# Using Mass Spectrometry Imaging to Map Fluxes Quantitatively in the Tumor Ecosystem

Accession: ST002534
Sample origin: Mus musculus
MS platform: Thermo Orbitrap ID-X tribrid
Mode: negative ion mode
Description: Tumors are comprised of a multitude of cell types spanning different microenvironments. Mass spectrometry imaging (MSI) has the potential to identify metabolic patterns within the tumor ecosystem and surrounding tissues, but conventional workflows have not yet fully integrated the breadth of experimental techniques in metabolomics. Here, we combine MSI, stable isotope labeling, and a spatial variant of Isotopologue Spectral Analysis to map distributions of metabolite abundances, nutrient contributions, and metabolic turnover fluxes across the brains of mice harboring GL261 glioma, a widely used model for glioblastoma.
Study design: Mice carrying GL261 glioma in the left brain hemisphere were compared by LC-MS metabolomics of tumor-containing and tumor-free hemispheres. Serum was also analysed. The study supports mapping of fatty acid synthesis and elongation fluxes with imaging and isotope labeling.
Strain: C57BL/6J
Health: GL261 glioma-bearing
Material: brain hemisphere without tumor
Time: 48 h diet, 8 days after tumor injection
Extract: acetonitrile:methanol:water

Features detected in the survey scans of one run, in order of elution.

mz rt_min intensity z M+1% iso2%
136.890 4.21 1.2e4 - - -
614.537 4.21 1.0e4 - - -
135.028 4.21 9.4e3 - - -
187.098 4.21 8.1e3 - - -
102.020 4.21 7.8e3 - - -
173.496 4.21 7.6e3 - - -
208.983 4.21 6.7e3 - - -
227.996 4.21 5.0e3 - - -
132.030 4.21 4.6e3 - - -
160.842 4.21 4.5e3 - - -
162.839 4.21 3.7e3 - - -
245.007 4.21 3.6e3 - - -
201.802 4.21 3.1e3 - - -
135.893 4.21 3.0e3 - - -
399.077 4.21 2.9e3 - - -
209.934 4.21 2.9e3 - - -
237.025 4.21 2.7e3 - - -
365.084 4.21 2.3e3 - - -
255.822 4.21 2.2e3 - - -
211.931 4.21 2.0e3 - - -
543.139 4.21 2.0e3 - - -
130.957 4.21 2.0e3 - - -
133.051 4.21 1.8e3 - - -
160.061 4.21 1.8e3 - - -
522.239 4.21 1.8e3 - - -
147.030 4.24 2.8e4 - - -
71.014 4.24 1.4e4 - - -
819.386 4.24 4.2e3 3 111 -
397.081 4.24 4.1e3 - - -
621.295 4.24 4.1e3 - - -
199.170 4.24 4.0e3 - - -
167.837 4.24 3.5e3 - - -
153.868 4.24 3.1e3 - - -
99.020 4.24 3.0e3 - - -
259.130 4.24 2.9e3 - - -
288.778 4.24 2.2e3 - - -
116.035 4.24 2.0e3 - - -
74.962 4.24 1.7e3 - - -
145.062 4.24 1.7e3 - - -
111.009 4.27 3.0e4 1 6 -
210.983 4.27 2.7e4 - - -
132.868 4.27 2.3e4 - - -
98.967 4.27 1.6e4 - - -
92.928 4.27 1.5e4 - - -
134.865 4.27 1.4e4 - - -
75.009 4.27 1.4e4 - - -
246.057 4.27 1.2e4 - - -
210.932 4.27 1.0e4 - - -
196.065 4.27 7.2e3 - - -
136.863 4.27 6.2e3 - - -
124.988 4.27 6.1e3 - - -
163.061 4.27 5.0e3 - - -
177.040 4.27 4.7e3 - - -
83.014 4.27 4.5e3 - - -
341.072 4.27 4.2e3 - - -
161.045 4.27 3.7e3 - - -
169.834 4.27 3.4e3 - - -
399.078 4.27 3.2e3 - - -
330.919 4.27 2.6e3 - - -
187.025 4.27 2.2e3 - - -
73.029 4.27 2.1e3 - - -
411.096 4.27 1.8e3 - - -
247.004 4.27 1.5e3 - - -
327.056 4.30 2.6e4 1 10 -
208.935 4.30 2.5e4 - - -
179.055 4.30 1.9e4 - - -
94.925 4.30 1.0e4 - - -
187.061 4.30 8.2e3 - - -
316.981 4.30 7.3e3 - - -
239.004 4.30 6.4e3 - - -
312.908 4.30 5.0e3 1 23 48
248.054 4.30 3.6e3 - - -
142.997 4.30 3.0e3 - - -
172.001 4.30 2.4e3 - - -
228.989 4.33 2.5e4 - - -
134.893 4.33 2.3e4 - - -
134.865 4.33 7.7e3 - - -
228.988 4.33 7.2e3 - - -
199.038 4.33 6.7e3 - - -
163.025 4.33 5.2e3 - - -
205.083 4.33 4.1e3 - - -
820.056 4.33 2.7e3 - - -
193.072 4.33 2.6e3 - - -
143.071 4.33 2.5e3 - - -
156.946 4.33 2.5e3 - - -
201.035 4.33 2.3e3 - - -
315.984 4.33 1.9e3 - - -
308.995 4.33 1.5e3 - - -
708.685 4.36 9.5e3 - - -
102.020 4.36 7.7e3 - - -
148.043 4.36 6.7e3 - - -
614.288 4.36 5.9e3 - - -
286.912 4.36 4.5e3 - - -
178.051 4.36 3.5e3 - - -
173.007 4.36 3.0e3 - - -
179.052 4.36 2.5e3 - - -
708.014 4.36 1.9e3 - - -
288.909 4.36 1.8e3 - - -
172.958 4.40 1.6e4 - - -
130.931 4.40 5.2e3 - - -
305.081 4.40 5.0e3 - - -
614.539 4.40 4.9e3 - - -
80.965 4.40 3.6e3 - - -
133.014 4.40 2.3e3 - - -
189.040 4.40 2.2e3 - - -
110.976 4.40 1.7e3 - - -
266.090 4.40 1.7e3 - - -
88.004 4.40 1.6e3 - - -
246.109 4.40 1.5e3 - - -
136.040 4.40 1.5e3 - - -
154.947 4.43 3.1e4 - - -
181.029 4.43 1.6e4 - - -
129.018 4.43 1.3e4 - - -
71.014 4.43 1.2e4 - - -
190.036 4.43 1.0e4 - - -
111.008 4.43 3.6e3 - - -
211.039 4.43 3.0e3 - - -
209.067 4.43 2.5e3 - - -
468.960 4.43 1.8e3 - - -
254.012 4.46 1.2e4 - - -
116.927 4.46 5.5e3 - - -
371.083 4.46 4.9e3 - - -
147.028 4.46 4.7e3 - - -
117.929 4.46 4.2e3 - - -
194.903 4.46 3.0e3 - - -
365.036 4.46 2.6e3 - - -
254.010 4.46 2.3e3 - - -
347.025 4.46 2.2e3 - - -
354.960 4.46 2.1e3 - - -
88.004 4.46 1.6e3 - - -
350.861 4.46 1.5e3 - - -
128.035 4.49 1.4e4 - - -
272.883 4.49 7.2e3 - - -
130.931 4.49 7.1e3 - - -
78.967 4.49 6.7e3 - - -
361.007 4.49 4.1e3 - - -
322.009 4.49 3.9e3 - - -
99.020 4.49 3.7e3 - - -
283.030 4.49 3.3e3 - - -
175.072 4.49 3.1e3 - - -
340.070 4.49 2.4e3 - - -
142.051 4.49 2.3e3 - - -
95.025 4.49 1.8e3 - - -
151.026 4.49 1.8e3 - - -
78.919 4.49 1.8e3 - - -
546.937 4.49 1.7e3 - - -
114.020 4.49 1.6e3 - - -
77.970 4.52 9.0e3 - - -
93.019 4.52 4.0e3 - - -
89.026 4.52 2.8e3 - - -
115.076 4.52 2.5e3 - - -
175.061 4.52 2.2e3 - - -
815.059 4.52 1.8e3 - - -
242.078 4.56 2.4e4 - - -
134.047 4.56 9.3e3 - - -
252.066 4.59 2.5e4 1 6 -
209.030 4.59 2.4e4 - - -
87.009 4.59 1.6e4 - - -
165.040 4.59 1.4e4 - - -
236.005 4.59 1.3e4 - - -
85.030 4.59 1.2e4 - - -
222.098 4.59 9.7e3 - - -
125.900 4.59 8.0e3 - - -
88.040 4.59 7.4e3 - - -
383.047 4.59 7.2e3 1 19 -
603.784 4.59 7.1e3 2 70 -
194.940 4.59 6.9e3 - - -
92.022 4.59 6.7e3 - - -
195.906 4.59 4.9e3 - - -
207.051 4.59 3.2e3 - - -
396.865 4.59 3.0e3 - - -
101.061 4.59 2.9e3 - - -
216.099 4.59 2.2e3 - - -
192.911 4.59 2.2e3 - - -
328.964 4.59 2.1e3 - - -
283.078 4.59 2.1e3 - - -
610.790 4.59 1.9e3 2 82 -
135.045 4.59 1.7e3 - - -
100.040 4.59 1.7e3 - - -
80.917 4.59 1.5e3 - - -
96.960 4.59 1.5e3 - - -
116.050 4.62 9.7e3 - - -
336.898 4.62 9.4e3 - - -
111.020 4.62 8.7e3 - - -
604.034 4.62 8.1e3 2 42 -
603.780 4.62 7.7e3 2 65 -
114.936 4.62 7.0e3 - - -
401.058 4.62 5.6e3 - - -
96.985 4.62 4.8e3 - - -
102.056 4.62 4.4e3 - - -
805.713 4.62 4.3e3 - - -
474.843 4.62 4.2e3 - - -
91.040 4.62 3.6e3 - - -
805.381 4.62 3.5e3 3 121 -
144.975 4.62 2.9e3 - - -
253.031 4.62 2.8e3 - - -
288.084 4.62 2.1e3 - - -
358.880 4.62 1.6e3 - - -
94.990 4.62 1.5e3 - - -
287.052 4.65 2.9e4 1 11 -
96.977 4.65 2.3e4 - - -
225.065 4.65 1.1e4 1 15 -
152.996 4.65 1.0e4 - - -
123.045 4.65 1.0e4 1 15 -
110.036 4.65 6.7e3 - - -
264.060 4.65 5.2e3 - - -
446.169 4.65 4.1e3 - - -
142.066 4.65 3.7e3 - - -
133.014 4.65 3.0e3 - - -
91.030 4.65 2.9e3 - - -
258.921 4.65 2.8e3 - - -
109.041 4.65 2.8e3 - - -
335.902 4.65 2.7e3 - - -
189.077 4.65 2.2e3 - - -
709.019 4.65 2.1e3 - - -
217.035 4.65 1.8e3 - - -
429.153 4.65 1.7e3 - - -
243.062 4.68 2.8e4 1 9 -
203.080 4.68 8.7e3 - - -
377.048 4.68 4.1e3 - - -
153.030 4.68 3.0e3 - - -
414.170 4.68 1.9e3 - - -
89.027 4.68 1.8e3 - - -
123.045 4.71 2.7e4 1 5 -
165.040 4.71 1.7e4 - - -
71.014 4.71 6.0e3 - - -
283.069 4.71 5.6e3 - - -
115.040 4.71 3.3e3 - - -
376.118 4.71 2.1e3 - - -
820.573 4.71 2.0e3 - - -
205.072 4.71 2.0e3 - - -
192.991 4.71 1.6e3 - - -
167.035 4.71 1.6e3 - - -
327.057 4.75 2.0e4 1 10 -
316.981 4.75 1.3e4 - - -
308.995 4.75 1.1e4 - - -
136.033 4.75 1.1e4 - - -
239.004 4.75 9.6e3 - - -
163.025 4.75 8.9e3 - - -
77.970 4.75 8.6e3 - - -
94.983 4.75 6.4e3 - - -
279.053 4.75 4.2e3 - - -
334.991 4.75 4.1e3 - - -
132.929 4.75 3.6e3 - - -
394.958 4.75 3.4e3 - - -
315.985 4.75 3.0e3 - - -
135.033 4.75 2.6e3 - - -
238.007 4.75 2.6e3 - - -
137.034 4.75 2.5e3 - - -
83.025 4.78 1.2e4 - - -
455.098 4.78 5.5e3 1 14 -
98.025 4.78 5.5e3 - - -
216.088 4.78 5.2e3 - - -
105.936 4.78 4.7e3 - - -
116.071 4.78 4.7e3 - - -
364.985 4.78 2.9e3 - - -
159.030 4.78 2.4e3 - - -
337.898 4.78 2.3e3 - - -
386.972 4.78 2.3e3 - - -
79.957 4.78 2.1e3 - - -
475.842 4.78 1.7e3 - - -
89.941 4.78 1.7e3 - - -
415.876 4.78 1.6e3 - - -
227.045 4.78 1.5e3 - - -
167.020 4.81 1.6e4 - - -
190.051 4.81 4.6e3 - - -
117.929 4.81 3.6e3 - - -
74.025 4.81 2.9e3 - - -
93.973 4.81 1.9e3 - - -
144.045 4.81 1.7e3 - - -
146.082 4.81 1.7e3 - - -
116.071 4.84 2.8e4 - - -
185.012 4.84 6.5e3 - - -
166.044 4.84 1.8e3 - - -
116.959 4.84 1.8e3 - - -
384.967 4.84 1.7e3 - - -
167.018 4.88 8.9e3 - - -
87.003 4.88 3.2e3 - - -
161.057 4.88 2.5e3 - - -
370.869 4.88 2.2e3 - - -
159.066 4.88 1.6e3 - - -
143.046 4.88 1.6e3 - - -
185.012 4.91 1.9e4 - - -
173.957 4.91 7.2e3 - - -
414.876 4.91 4.8e3 - - -
335.049 4.91 4.0e3 - - -
359.048 4.91 3.2e3 - - -
233.078 4.91 3.2e3 - - -
132.868 4.91 2.7e3 - - -
233.924 4.91 2.6e3 - - -
230.017 4.91 2.4e3 - - -
377.059 4.91 2.3e3 - - -
234.923 4.91 2.3e3 - - -
340.987 4.91 2.2e3 - - -
124.015 4.91 1.6e3 - - -
128.072 4.91 1.5e3 - - -
276.932 4.94 6.7e3 - - -
149.045 4.94 6.2e3 - - -
100.986 4.94 5.9e3 - - -
176.929 4.94 4.7e3 - - -
144.975 4.94 3.4e3 - - -
366.035 4.94 2.0e3 - - -
442.963 4.94 1.9e3 - - -
168.018 4.94 1.7e3 - - -
338.895 4.94 1.7e3 - - -
235.954 4.97 2.4e4 - - -
175.025 4.97 1.4e4 - - -
77.970 4.97 1.0e4 - - -
94.983 4.97 9.9e3 1 12 -
99.926 4.97 8.7e3 - - -
155.947 4.97 7.5e3 - - -
130.931 4.97 7.5e3 - - -
78.967 4.97 6.4e3 - - -
156.944 4.97 4.9e3 - - -
174.955 4.97 4.8e3 - - -
92.025 4.97 4.4e3 - - -
94.983 4.97 3.8e3 - - -
170.997 4.97 3.6e3 - - -
333.012 4.97 3.6e3 - - -
76.972 4.97 3.3e3 - - -
189.004 4.97 3.2e3 - - -
80.965 4.97 3.1e3 - - -
134.973 4.97 3.0e3 - - -
396.865 4.97 2.8e3 - - -
382.995 4.97 2.7e3 - - -
74.025 4.97 2.4e3 - - -
202.083 4.97 2.3e3 - - -
79.957 4.97 2.3e3 - - -
80.975 4.97 2.2e3 - - -
390.981 4.97 2.1e3 - - -
293.891 4.97 1.9e3 - - -
273.883 4.97 1.9e3 - - -
332.884 4.97 1.7e3 - - -
179.056 5.00 2.2e4 - - -
232.925 5.00 1.8e4 - - -
174.017 5.00 1.7e4 - - -
194.940 5.00 1.1e4 - - -
391.571 5.00 7.4e3 2 36 -
105.936 5.00 7.1e3 - - -
292.892 5.00 6.9e3 - - -
174.957 5.00 6.7e3 - - -
92.022 5.00 6.5e3 - - -
88.040 5.00 6.2e3 - - -
310.902 5.00 6.1e3 - - -
474.843 5.00 4.4e3 - - -
93.019 5.00 4.0e3 - - -
107.934 5.00 3.9e3 - - -
145.050 5.00 3.7e3 - - -
236.953 5.00 2.8e3 - - -
141.980 5.00 2.1e3 - - -
166.957 5.00 2.1e3 - - -
234.932 5.00 2.0e3 - - -
236.929 5.00 1.9e3 - - -
214.057 5.00 1.9e3 - - -
305.045 5.00 1.9e3 - - -
275.935 5.00 1.9e3 - - -
234.923 5.00 1.8e3 - - -
384.098 5.00 1.7e3 - - -
313.950 5.00 1.6e3 - - -
122.967 5.00 1.6e3 - - -
298.914 5.00 1.6e3 - - -
197.958 5.00 1.6e3 - - -
152.980 5.00 1.5e3 - - -
174.962 5.00 1.5e3 - - -
139.984 5.03 2.6e4 - - -
784.152 5.03 1.1e4 1 36 -
85.030 5.03 1.0e4 - - -
117.019 5.03 3.9e3 - - -
113.036 5.03 1.9e3 - - -
143.915 5.03 1.8e3 - - -
86.025 5.03 1.6e3 - - -
89.024 5.07 2.5e4 - - -
91.021 5.07 2.3e4 - - -
245.038 5.07 1.9e4 - - -
154.945 5.07 1.0e4 - - -
166.052 5.07 8.9e3 - - -
114.055 5.07 7.6e3 - - -
245.037 5.07 5.3e3 - - -
442.963 5.07 2.4e3 - - -
255.229 5.07 2.1e3 - - -
232.094 5.07 2.1e3 - - -
307.067 5.07 1.9e3 - - -
175.025 5.10 2.7e4 - - -
496.984 5.10 3.7e3 - - -
209.067 5.10 3.4e3 - - -
102.020 5.10 3.2e3 - - -
154.944 5.10 2.2e3 - - -
237.950 5.10 1.6e3 - - -
195.050 5.13 2.1e4 - - -
87.009 5.13 1.7e4 - - -
191.067 5.13 7.3e3 - - -
267.025 5.13 6.6e3 - - -
419.009 5.13 4.7e3 - - -
159.030 5.13 3.5e3 - - -
107.934 5.13 3.3e3 - - -
586.097 5.13 2.5e3 - - -
426.994 5.13 2.2e3 - - -
437.069 5.13 2.1e3 - - -
196.061 5.13 1.9e3 - - -
152.996 5.13 1.8e3 - - -
